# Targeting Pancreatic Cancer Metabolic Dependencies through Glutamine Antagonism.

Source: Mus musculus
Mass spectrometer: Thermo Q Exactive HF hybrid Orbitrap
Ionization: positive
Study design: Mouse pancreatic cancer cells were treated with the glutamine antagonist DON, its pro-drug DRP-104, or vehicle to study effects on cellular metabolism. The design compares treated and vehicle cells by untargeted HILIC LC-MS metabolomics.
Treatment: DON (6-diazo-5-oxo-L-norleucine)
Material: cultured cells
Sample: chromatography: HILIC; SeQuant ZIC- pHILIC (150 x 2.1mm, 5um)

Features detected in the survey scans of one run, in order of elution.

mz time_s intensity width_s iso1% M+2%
663.4515 144 5.5e5 26 44 -
308.0429 144 5.1e5 20 - -
744.5524 144 4.4e5 48 62 -
124.9998 144 4.2e5 59 - -
122.0166 144 3.8e5 14 - -
766.5940 144 3.3e5 40 48 -
832.5818 144 3.0e5 30 54 -
78.0780 144 2.9e5 8 - -
420.3309 144 2.6e5 18 28 -
338.3410 146 6.2e6 28 17 2
436.3986 146 3.9e6 32 23 4
808.5825 146 9.5e5 38 61 -
783.5706 146 6.0e5 34 - -
701.5574 146 4.2e5 32 45 -
353.3040 146 3.5e5 30 - -
432.3674 146 3.3e5 34 35 -
78.0786 146 2.8e5 20 - -
730.5717 146 2.5e5 44 45 -
417.3566 148 1.1e7 34 20 2
434.3832 148 1.1e7 34 22 -
419.3721 148 5.1e6 29 20 -
324.3253 148 1.3e6 28 23 -
705.5239 148 1.1e6 30 - -
810.5986 148 9.4e5 46 - -
772.5834 148 7.7e5 38 - -
452.3205 148 6.3e5 24 27 -
439.3381 148 6.0e5 32 25 -
352.3565 148 5.9e5 24 23 -
401.3404 148 5.2e5 30 32 34
336.3252 148 3.7e5 34 - -
407.3550 148 3.3e5 32 - -
122.0366 148 3.1e5 23 - -
750.5410 148 3.0e5 46 - -
78.0900 148 2.6e5 20 - -
312.3253 150 2.6e6 30 21 -
465.3772 150 5.7e5 35 - -
361.3303 150 4.4e5 32 23 -
78.1000 150 2.7e5 13 - -
167.0912 152 2.5e5 30 - -
284.2942 154 6.3e6 34 14 1
405.3565 154 4.9e5 29 - -
122.0375 154 2.5e5 16 - -
393.2851 155 6.9e6 27 17 2
413.3227 155 1.2e6 49 23 -
121.9915 155 2.8e5 20 - -
391.3409 157 2.8e7 35 23 3
408.3676 157 1.7e7 36 22 2
376.2586 157 4.2e6 27 18 2
389.3253 157 1.6e6 32 23 -
406.3518 157 1.4e6 34 - -
380.3362 157 8.0e5 30 18 -
724.5258 157 4.3e5 48 - -
343.3198 157 4.0e5 41 22 -
122.0139 157 3.9e5 13 - -
394.3516 157 3.7e5 36 20 -
422.3829 157 3.6e5 38 - -
482.4035 157 3.3e5 28 28 -
317.3043 157 3.0e5 38 - -
363.3095 159 1.8e6 29 19 -
377.3251 159 4.6e5 33 26 -
327.0073 159 2.9e5 25 - -
329.0042 159 2.8e5 25 - -
734.5664 161 7.8e5 196 - -
524.2969 161 7.0e5 28 25 -
256.2629 161 4.6e5 35 19 -
526.3128 161 4.6e5 31 31 -
98.9845 161 3.9e5 46 - -
583.3225 161 3.4e5 30 - -
228.2318 161 2.8e5 23 - -
373.3303 161 2.7e5 35 - -
581.3066 161 2.5e5 28 31 -
247.2264 163 2.6e5 22 - -
177.0544 166 3.1e6 16 7 -
223.0962 166 7.6e5 16 - -
550.3850 166 4.2e5 48 37 -
122.0158 166 3.8e5 15 - -
121.9937 166 3.0e5 17 - -
384.2947 166 3.0e5 19 - -
78.1015 166 2.5e5 20 - -
480.3071 168 6.7e5 35 - -
525.3732 168 4.7e5 48 - -
228.1955 171 1.5e6 23 14 -
331.2043 171 6.4e5 14 18 -
335.2113 171 4.6e5 14 15 -
207.1589 173 7.4e5 11 12 -
272.1309 173 6.1e5 12 12 -
496.3388 174 7.5e6 35 21 -
522.3544 174 6.1e6 38 23 -
524.3700 174 1.9e6 43 - -
508.3750 174 1.3e6 41 24 -
438.2968 174 9.0e5 33 25 -
309.2265 174 7.1e5 16 - -
276.1381 174 4.7e5 12 - -
464.3124 174 4.5e5 39 - -
495.3262 174 4.0e5 29 - -
158.1539 174 3.9e5 16 - -
482.3230 174 3.9e5 39 29 -
172.1153 174 3.0e5 22 - -
149.0596 175 4.2e5 12 - -
466.3281 175 3.5e5 46 30 -
251.1848 177 1.3e6 12 12 -
510.3908 177 4.3e5 44 - -
494.3230 178 1.6e6 28 - -
483.3626 178 5.4e5 35 - -
480.3435 178 3.6e5 39 - -
216.1956 181 4.2e5 14 15 -
171.1490 182 6.9e5 14 9 -
183.1014 182 3.5e5 13 - -
122.0165 182 2.6e5 7 - -
239.0304 182 2.5e5 19 - -
226.1798 185 2.0e6 10 10 -
468.3072 185 8.3e5 27 23 -
244.1904 185 7.0e5 10 13 -
482.3594 187 2.2e6 35 - -
193.1433 188 6.7e5 9 8 -
344.2270 189 3.7e5 11 14 -
156.1381 193 2.6e6 11 6 -
212.1641 193 2.6e5 9 - -
300.2010 194 6.4e5 7 11 -
283.1744 194 6.3e5 7 13 -
239.1485 197 1.9e6 7 9 -
265.1641 197 4.7e5 6 11 24
167.1065 197 3.9e5 9 - -
176.0738 198 3.2e5 5 - -
198.1486 198 2.8e5 5 - -
282.2785 198 2.6e5 53 - -
183.1015 198 2.5e5 7 - -
195.1224 199 1.3e6 16 6 -
300.2890 199 3.3e5 54 - -
192.1593 199 3.3e5 11 - -
250.9874 199 2.9e5 10 - -
301.9949 203 3.4e5 30 - -
112.0870 205 5.0e5 19 - -
104.1072 205 3.6e5 6 - -
302.9872 206 3.2e5 32 16 -
300.9916 208 3.2e6 29 - -
213.0980 208 2.9e6 67 2 -
114.0914 210 1.7e6 19 5 -
214.0904 212 1.6e6 62 7 -
168.0687 212 4.4e5 24 - -
234.0766 213 5.8e5 58 - -
181.0258 217 2.8e5 16 - -
167.9934 228 5.1e6 15 5 6
270.9412 228 3.5e5 15 11 39
100.0760 232 5.0e5 20 - -
151.0963 233 5.1e5 24 - -
183.9883 235 4.6e5 18 - -
168.0686 235 4.4e5 16 - -
174.0217 240 2.7e5 33 - -
233.9144 256 2.9e5 183 - -
123.0797 257 3.5e5 10 - -
123.0799 259 6.0e5 10 - -
123.0294 259 3.5e5 11 - -
79.0218 260 3.3e5 18 - -
122.0352 260 2.8e5 18 - -
123.0056 262 2.9e5 6 - -
123.0308 264 7.5e5 8 9 -
79.0420 264 3.7e5 6 - -
124.0523 266 1.8e6 19 7 -
119.0604 266 8.8e5 17 6 -
122.0110 266 3.8e5 6 - -
96.0447 266 3.6e5 21 - -
78.0870 266 2.5e5 8 - -
123.0553 267 2.5e8 21 8 -
80.0500 267 1.2e6 21 5 -
123.0300 269 7.8e5 10 8 -
123.1046 269 3.3e5 12 - -
122.0119 270 3.5e5 15 - -
814.6847 270 3.1e5 231 - -
122.0341 270 2.8e5 10 - -
78.0876 270 2.6e5 9 - -
122.0131 274 2.7e5 5 - -
109.0762 275 5.2e5 27 - -
167.0924 278 2.8e6 23 5 -
250.0929 284 3.5e5 21 10 -
92.0373 288 3.9e5 508 - -
211.0976 291 1.8e6 24 - -
176.0373 295 1.9e6 31 - -
180.0444 295 1.3e6 32 3 4
170.0809 312 3.7e6 19 6 -
152.0704 314 5.4e5 18 7 -
168.0686 316 6.2e5 88 - -
121.0397 316 2.5e5 23 - -
271.0741 320 6.8e5 27 - -
168.0654 324 8.1e5 17 6 -
150.0548 324 7.5e5 16 6 -
813.6816 333 5.8e5 236 - -
479.1904 349 7.3e5 24 18 -
269.1007 349 3.4e5 23 - -
268.1035 350 2.8e7 24 11 -
91.0257 363 3.2e5 19 - -
134.0269 365 1.2e6 19 - -
138.0339 365 9.0e5 19 - -
88.0220 365 5.2e5 19 - -
171.1489 370 3.5e5 42 9 -
136.0616 371 1.6e7 19 5 -
220.1176 374 3.5e6 24 - -
223.9494 377 4.7e5 71 7 40
154.0609 378 1.7e6 19 4 -
213.0979 381 3.4e6 107 - -
218.1383 383 6.3e5 19 9 -
114.0663 389 1.0e6 16 - -
241.1542 390 2.5e5 25 - -
250.0504 402 5.1e5 30 9 -
234.0766 404 4.1e6 65 5 3
113.0347 404 2.3e6 18 3 -
213.0979 408 4.6e6 44 - -
115.0867 408 3.4e5 12 - -
166.0860 409 2.7e7 18 10 -
120.0808 409 2.3e7 18 8 -
103.0545 409 1.7e6 16 7 -
118.0652 409 6.4e5 18 8 -
176.1132 411 2.6e7 18 - -
129.1046 411 1.8e7 18 - -
175.1099 411 1.6e6 16 - -
111.0812 411 1.5e6 15 - -
124.0852 411 2.9e5 16 - -
128.1012 412 1.2e6 15 - -
122.0183 414 2.5e5 12 - -
302.1237 415 6.2e5 15 15 -
137.0744 415 4.9e5 8 - -
312.1509 416 6.5e5 13 6 -
114.0551 418 3.9e5 33 - -
137.0456 420 1.4e8 19 6 -
295.0653 420 3.4e5 14 9 -
119.0353 420 2.9e5 18 - -
122.0169 420 2.5e5 9 - -
159.0275 421 4.1e6 18 3 -
138.0427 421 2.1e6 18 5 -
110.0350 423 3.4e5 21 - -
175.0015 423 2.7e5 17 - -
171.1125 431 2.2e6 278 - -
114.0915 433 3.8e5 9 - -
188.1279 437 7.0e5 15 8 -
168.0687 437 3.5e5 39 - -
139.0978 438 2.9e6 18 4 -
445.1632 438 3.3e5 34 15 8
213.0979 439 4.7e6 18 - -
209.0921 439 3.4e5 16 - -
133.1051 442 1.5e6 16 - -
87.1003 443 4.4e5 16 - -
138.1156 443 4.3e5 18 - -
204.1228 452 2.5e6 16 7 -
502.1559 453 2.9e5 34 26 -
291.0693 454 3.8e6 32 7 -
168.0687 454 4.2e5 9 - -
137.0158 454 2.5e5 9 - -
307.0430 457 8.2e5 32 - -
156.0766 458 3.4e5 17 8 -
537.1669 461 7.5e5 17 25 -
137.0165 461 4.2e5 7 - -
137.0739 461 4.0e5 9 8 -
137.0457 463 1.3e8 21 - -
130.0498 463 6.6e6 18 3 -
138.0427 464 1.8e6 20 - -
84.0449 464 1.0e6 17 4 -
748.6139 464 2.6e5 48 - -
269.0875 465 1.3e7 21 8 1
559.1491 465 1.4e6 22 21 5
110.0351 466 4.3e5 20 - -
137.0747 466 4.0e5 10 - -
132.1019 469 2.3e7 19 7 -
139.1189 469 1.8e7 19 0 -
86.0970 469 1.4e7 19 6 -
92.1107 469 1.0e7 19 - -
138.1154 469 4.0e5 17 - -
91.1074 469 2.8e5 16 - -
118.0864 472 1.6e6 16 3 -
156.0719 487 2.7e7 16 - -
150.0582 487 1.4e7 16 5 3
138.0484 487 1.0e7 18 - -
133.0317 487 5.4e6 16 4 2
213.0979 487 5.0e6 57 8 -
109.0635 487 2.8e6 16 - -
205.0969 487 2.4e6 18 8 -
104.0532 487 1.4e6 15 3 3
155.0687 487 1.1e6 14 - -
88.0762 487 4.7e5 15 - -
107.0656 487 3.7e5 14 - -
188.0703 488 4.2e6 18 8 -
158.0678 488 1.2e6 14 - -
140.0442 488 2.9e5 14 - -
95.0608 493 1.0e6 453 - -
168.0688 493 3.2e5 88 - -
261.1440 497 6.4e5 27 10 -
139.0501 498 8.3e5 15 4 -
213.0979 504 4.4e6 13 - -
445.1635 504 7.2e5 43 - -
244.0924 506 8.6e5 16 8 -
266.0740 506 3.8e5 16 8 -
112.0508 507 3.4e6 20 3 -
157.0606 510 1.2e6 17 4 -
235.0799 510 3.7e5 57 - -
250.0505 511 1.2e6 61 - -
116.0707 511 3.1e5 14 - -
144.0654 513 1.9e6 16 3 -
98.0604 513 1.2e6 16 4 -
234.0767 515 6.7e6 66 - -
187.1075 521 8.7e5 20 5 -
174.0385 522 2.1e6 14 3 -
213.0979 524 4.5e6 12 - -
152.0565 526 1.3e7 18 5 -
104.0709 526 5.0e5 71 - -
257.0739 532 7.7e6 17 6 1
273.0477 532 1.3e6 17 - -
217.0816 532 3.2e5 16 - -
103.0505 534 2.1e6 16 2 1
235.0920 534 1.0e6 14 6 -
352.1704 535 9.8e5 11 11 -
358.1840 535 4.2e5 12 7 -
468.1607 536 7.1e5 20 17 -
166.0723 536 2.8e5 17 - -
213.0979 538 5.2e6 22 - -
123.0968 538 2.6e5 14 - -
118.0864 539 2.1e7 15 6 -
124.1001 539 1.3e7 14 - -
72.0814 539 9.7e6 15 4 -
77.0918 539 6.2e6 14 - -
214.0904 539 3.2e6 220 - -
284.0982 546 5.1e6 17 7 -
306.0800 546 2.5e6 21 - -
310.1751 546 5.2e5 25 19 -
322.0536 546 4.2e5 23 12 -
116.0479 546 3.8e5 8 - -
198.0887 551 9.5e5 14 5 -
116.1159 551 2.6e5 8 - -
116.0932 553 8.3e5 9 7 -
116.0489 553 4.7e5 8 13 -
115.6893 553 2.7e5 10 - -
116.4540 553 2.6e5 12 - -
70.0658 554 2.2e7 17 5 -
117.0677 554 7.0e5 15 6 -
78.0801 554 2.5e5 9 - -
116.0708 555 2.5e8 18 7 1
122.0845 555 6.9e7 17 0 -
75.0762 555 5.1e6 18 - -
121.0812 555 1.6e6 15 - -
327.1572 555 5.3e5 24 - -
78.0913 557 2.7e5 6 - -
116.0479 558 8.3e5 12 8 -
130.1318 558 3.6e5 8 - -
121.0875 558 2.9e5 17 - -
121.9954 558 2.7e5 10 - -
130.1854 558 2.6e5 17 - -
122.0401 558 2.5e5 21 - -
122.0190 558 2.5e5 10 - -
116.0939 559 4.5e5 10 - -
116.1164 559 2.7e5 11 - -
116.0485 560 7.2e5 6 - -
122.0148 562 3.1e5 5 - -
116.0481 563 5.1e5 5 - -
130.1320 563 4.4e5 9 - -
116.0936 563 2.5e5 4 - -
130.1858 567 4.7e5 13 10 -
130.1590 569 1.4e8 34 10 -
91.0547 572 6.4e5 14 6 -
131.1562 572 3.3e5 28 - -
182.0810 573 1.4e7 17 8 -
192.1081 573 1.4e7 17 - -
136.0756 573 5.1e6 16 5 -
145.0994 573 4.1e6 16 - -
174.0846 573 3.5e6 16 - -
123.0441 573 2.0e6 14 5 -
119.0493 573 1.0e6 14 5 -
147.0439 573 7.5e5 14 7 -
95.0496 573 2.5e5 17 - -
165.0545 575 4.0e6 16 4 -
130.0683 575 9.5e5 14 - -
127.0761 575 7.6e5 16 - -
191.1049 575 4.9e5 16 - -
156.0742 575 4.1e5 16 - -
98.0781 575 3.6e5 14 - -
134.0811 576 3.3e5 14 - -
130.1326 577 4.2e5 6 11 -
146.0811 578 3.3e5 14 - -
198.0888 580 3.2e5 13 - -
130.1315 580 3.1e5 5 - -
162.1123 584 7.7e6 14 5 -
144.9820 584 5.1e6 446 - -
146.1174 585 4.6e6 14 5 -
247.1282 587 4.2e5 11 10 -
146.9802 589 2.3e6 67 - -
250.0505 590 1.6e6 60 - -
173.0919 591 1.8e6 13 4 -
282.1188 592 3.7e5 20 - -
244.1287 592 2.7e5 14 - -
213.0979 596 4.4e6 8 - -
122.0845 596 1.7e6 5 - -
137.0456 596 1.3e6 5 - -
152.0567 596 3.1e5 5 - -
123.0553 596 2.7e5 5 - -
117.0740 596 2.6e5 5 - -
186.1236 596 2.5e5 104 - -
168.0688 596 2.5e5 56 - -
385.1278 597 1.0e6 15 12 3
344.0900 597 3.5e5 13 11 -
213.0979 601 3.5e6 9 - -
203.0524 604 7.3e5 17 - -
166.0531 607 6.1e6 13 3 3
188.0350 607 1.4e6 12 3 3
